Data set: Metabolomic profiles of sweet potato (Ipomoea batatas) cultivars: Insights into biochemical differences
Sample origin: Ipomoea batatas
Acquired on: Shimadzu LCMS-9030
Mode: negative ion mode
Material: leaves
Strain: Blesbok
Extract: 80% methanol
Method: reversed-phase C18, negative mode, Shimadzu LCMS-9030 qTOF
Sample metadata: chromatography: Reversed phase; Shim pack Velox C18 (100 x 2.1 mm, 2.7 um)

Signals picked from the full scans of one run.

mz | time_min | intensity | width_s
160.8416 | 0.49 | 1.2e3 | 1
162.8388 | 0.49 | 1.0e3 | 1
219.8453 | 0.49 | 9.3e2 | 1
226.9658 | 0.50 | 1.7e3 | 1
408.9337 | 0.50 | 1.1e3 | 1
275.9072 | 0.50 | 9.4e2 | 1
380.9269 | 0.50 | 2.0e3 | 2
418.8900 | 0.50 | 1.8e3 | 2
340.9466 | 0.50 | 1.4e3 | 1
454.9260 | 0.50 | 1.2e3 | 1
392.9152 | 0.50 | 1.1e3 | 2
458.8718 | 0.50 | 1.0e3 | 2
494.9083 | 0.51 | 2.0e3 | 2
322.9419 | 0.51 | 1.9e3 | 2
378.9090 | 0.51 | 1.6e3 | 2
389.8873 | 0.51 | 1.4e3 | 1
496.9074 | 0.51 | 1.3e3 | 1
495.9101 | 0.51 | 1.2e3 | 1
382.9240 | 0.51 | 1.0e3 | 1
462.8955 | 0.51 | 9.4e2 | 1
264.9274 | 0.51 | 2.7e3 | 2
376.9108 | 0.51 | 2.0e3 | 2
263.9307 | 0.51 | 1.6e3 | 2
234.9349 | 0.51 | 1.0e3 | 4
464.8944 | 0.51 | 9.6e2 | 2
506.8951 | 0.51 | 9.4e2 | 1
541.9036 | 0.52 | 3.7e3 | 2
654.8840 | 0.52 | 1.5e3 | 2
655.8855 | 0.52 | 1.3e3 | 1
646.8939 | 0.52 | 1.2e3 | 1
505.9139 | 0.52 | 1.2e3 | 1
513.9064 | 0.52 | 3.6e3 | 2
588.9052 | 0.52 | 3.3e3 | 2
587.9080 | 0.52 | 2.8e3 | 2
558.9104 | 0.52 | 2.6e3 | 1
626.8870 | 0.52 | 2.5e3 | 2
402.9171 | 0.52 | 2.0e3 | 3
902.8502 | 0.52 | 1.9e3 | 2
759.8760 | 0.52 | 1.8e3 | 1
702.8834 | 0.52 | 1.7e3 | 1
